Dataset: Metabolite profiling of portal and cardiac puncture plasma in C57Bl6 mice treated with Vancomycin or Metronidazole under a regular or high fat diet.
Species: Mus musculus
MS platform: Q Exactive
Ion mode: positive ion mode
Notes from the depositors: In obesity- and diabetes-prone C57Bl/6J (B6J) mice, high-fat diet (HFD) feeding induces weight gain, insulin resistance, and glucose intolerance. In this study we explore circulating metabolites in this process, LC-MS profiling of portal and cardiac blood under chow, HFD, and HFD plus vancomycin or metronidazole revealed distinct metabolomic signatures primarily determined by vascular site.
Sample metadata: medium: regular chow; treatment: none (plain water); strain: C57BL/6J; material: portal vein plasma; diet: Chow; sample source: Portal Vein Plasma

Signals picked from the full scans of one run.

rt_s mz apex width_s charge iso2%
328 181.052 5.6e5 6 1 -
328 451.154 3.8e5 3 1 -
328 544.053 2.1e5 6 3 -
329 215.092 1.9e6 77 - -
329 112.050 3.2e5 4 - -
329 222.096 7.6e5 13 - -
329 697.483 4.4e5 7 1 -
330 226.081 1.9e6 5 1 -
330 774.535 1.6e6 3 1 -
330 588.409 3.5e5 8 1 -
330 524.371 3.3e5 8 - -
330 798.533 1.9e5 3 1 -
330 204.085 1.1e6 14 1 -
330 762.536 3.7e5 3 1 -
330 772.520 3.1e5 3 1 -
330 524.705 2.7e5 6 - -
331 125.070 1.3e6 2 1 -
331 366.099 2.0e5 2 - -
331 162.075 2.9e5 2 - -
331 342.137 2.0e5 2 - -
331 752.551 1.5e6 4 1 -
331 125.070 1.1e6 2 1 -
331 668.463 4.2e5 9 2 -
331 140.106 2.5e5 15 - -
331 327.199 2.3e5 6 - -
332 80.024 1.2e6 1 - -
332 83.060 6.7e5 3 - -
332 159.112 3.4e5 5 - -
333 790.530 2.6e6 3 1 -
333 344.225 1.6e6 6 1 4
333 788.514 2.7e5 4 1 -
333 428.246 3.0e5 10 - -
333 679.236 2.0e5 4 1 -
333 724.521 1.6e6 3 1 -
333 722.505 3.5e5 3 1 -
333 360.336 1.0e6 4 - -
334 136.061 7.8e5 4 1 -
334 782.597 5.3e5 5 1 -
334 362.333 3.3e5 3 - -
334 766.528 2.7e6 4 1 -
334 388.391 4.1e5 3 1 -
334 505.024 2.8e5 8 3 -
334 361.340 2.5e5 4 - -
334 267.153 4.2e5 7 - -
335 186.075 3.0e5 13 - -
335 780.580 6.2e5 6 1 -
335 84.945 3.5e5 3 - -
335 762.499 3.4e5 4 1 -
335 754.566 9.4e5 4 1 -
335 639.442 3.3e5 8 2 -
335 84.943 2.4e5 3 - -
335 750.535 2.5e6 3 1 -
336 728.552 6.8e5 3 1 -
336 740.516 2.9e6 3 1 -
336 726.537 7.8e5 4 1 -
337 74.096 2.3e6 6 - -
337 474.203 8.2e5 3 1 -
337 738.500 5.7e5 3 1 -
337 539.381 2.3e5 7 3 -
337 342.370 2.0e5 3 1 -
337 770.557 5.6e5 6 1 -
337 332.307 2.6e5 6 1 33
337 719.496 3.3e5 7 - -
338 700.521 8.3e5 3 1 -
338 745.492 8.2e5 3 1 12
338 610.421 2.7e5 8 - -
338 539.046 2.5e5 7 - -
338 756.580 2.8e5 6 1 -
338 742.532 2.5e6 3 1 -
338 758.597 5.3e5 3 1 -
338 307.163 4.0e5 3 1 -
338 719.998 2.0e5 8 - -
338 276.068 6.5e5 4 1 6
338 155.081 2.9e5 6 - -
339 185.127 1.4e6 4 1 -
339 366.289 5.3e5 3 1 38
339 173.091 1.2e6 4 1 -
339 760.611 1.9e5 4 - -
339 581.329 5.3e5 4 1 -
340 730.568 1.5e6 3 1 -
340 690.475 2.9e5 8 2 -
340 226.142 1.2e6 7 1 -
340 428.186 5.1e5 5 1 -
340 714.501 3.3e5 3 1 -
340 203.051 2.7e5 1 - -
340 394.182 2.1e5 7 - -
341 270.313 3.8e5 3 1 -
341 80.024 9.1e5 1 - -
341 677.241 7.3e5 7 1 -
341 702.537 4.9e5 3 1 -
342 254.158 2.7e5 12 - -
342 74.096 2.8e6 5 - -
342 519.699 3.0e5 8 3 -
342 704.552 3.0e5 3 - -
343 554.055 2.4e5 6 - -
343 340.355 1.5e6 5 1 -
343 496.204 6.4e5 9 1 6
343 130.158 1.2e6 16 - -
343 661.957 2.2e5 8 - -
344 374.339 4.1e5 4 1 -
344 500.352 3.2e5 6 3 -
344 214.084 2.3e5 3 - -
344 661.455 2.8e5 8 - -
344 553.722 2.2e5 8 1 -
345 468.438 4.8e5 3 1 -
345 262.178 3.4e5 7 - -
345 361.271 2.3e5 3 1 -
345 130.158 1.7e6 2 - -
345 335.092 2.6e5 6 - -
345 157.060 3.6e5 4 1 -
346 162.075 2.8e5 9 - -
347 417.072 6.3e5 4 - -
347 368.422 2.3e6 3 1 4
347 130.158 2.2e6 2 - -
347 365.241 3.2e5 4 1 -
347 712.488 2.4e5 7 - -
347 440.407 8.1e5 3 1 -
347 312.323 3.8e5 6 - -
347 534.374 2.9e5 8 1 -
348 112.050 5.4e5 5 - -
348 258.106 4.8e5 5 1 -
348 346.308 1.5e6 4 1 -
348 534.709 2.4e5 8 - -
348 712.990 2.3e5 8 - -
348 516.191 1.7e6 5 1 3
348 173.091 1.6e6 5 1 -
348 632.434 2.3e5 8 1 -
348 528.151 2.3e5 3 1 -
349 155.081 3.6e5 5 - -
349 214.084 3.0e5 4 - -
349 593.438 2.1e5 4 2 -
349 228.267 1.0e6 5 1 -
349 342.370 8.4e5 5 1 -
349 122.096 3.8e5 56 - -
350 340.391 4.9e5 3 1 -
350 126.054 1.9e5 14 - -
350 388.251 1.4e6 5 1 3
350 515.027 3.0e5 8 3 -
350 136.042 4.0e5 4 - -
351 568.396 2.1e5 7 3 -
351 166.071 2.2e6 4 1 -
352 139.049 8.0e5 2 - -
352 188.053 2.5e5 3 - -
352 258.277 4.5e5 3 1 -
352 173.077 2.1e5 19 - -
352 472.272 6.3e5 8 1 -
352 186.221 1.0e6 5 1 -
352 337.209 3.9e5 4 1 -
353 242.282 2.8e5 3 1 -
353 683.467 2.1e5 8 - -
353 158.026 1.1e6 22 - -
353 312.360 5.1e5 3 1 -
353 200.236 1.3e6 4 1 -
353 244.077 6.8e5 4 1 -
353 264.230 5.2e5 3 1 -
353 203.051 4.8e5 5 - -
353 300.287 3.3e5 3 1 -
353 328.318 1.9e5 4 1 -
354 169.075 3.0e5 3 - -
354 318.276 2.6e5 5 - -
354 204.085 2.2e5 6 - -
355 212.117 1.4e6 3 1 -
355 430.386 2.2e5 3 1 -
355 226.142 2.5e6 6 - -
355 549.050 2.6e5 8 - -
355 302.303 2.5e5 3 - -
355 495.680 2.2e5 7 3 -
355 246.093 2.1e5 5 - -
356 245.184 8.9e5 4 1 -
356 348.323 6.0e5 5 - -
356 227.145 3.0e5 6 - -
356 549.384 2.1e5 8 3 -
356 592.097 2.0e5 3 1 17
356 428.186 3.5e5 5 - -
356 323.194 6.5e5 4 - -
356 284.329 5.2e5 3 1 -
357 529.702 2.5e5 7 - -
357 792.546 2.1e5 3 - -
357 216.031 1.9e6 4 1 4
357 230.246 7.7e5 4 1 -
358 231.169 1.7e6 5 1 -
358 331.036 4.3e5 4 - -
358 87.055 2.3e5 17 - -
358 369.136 9.5e5 3 1 -
358 102.127 7.3e5 27 - -
358 172.205 2.4e5 7 - -
358 75.099 2.1e5 24 - -
358 81.016 1.4e6 1 - -
358 278.246 2.7e5 3 1 -
358 402.355 2.0e5 3 1 -
359 81.017 1.3e6 2 - -
359 339.204 4.9e5 3 1 -
359 314.303 2.6e5 3 - -
360 79.022 4.3e5 1 - -
360 150.054 2.1e5 3 - -
360 79.023 2.1e5 3 - -
360 218.047 1.7e6 4 1 5
360 509.157 8.5e5 3 1 5
360 124.086 4.2e5 18 - -
360 156.031 3.7e5 5 - -
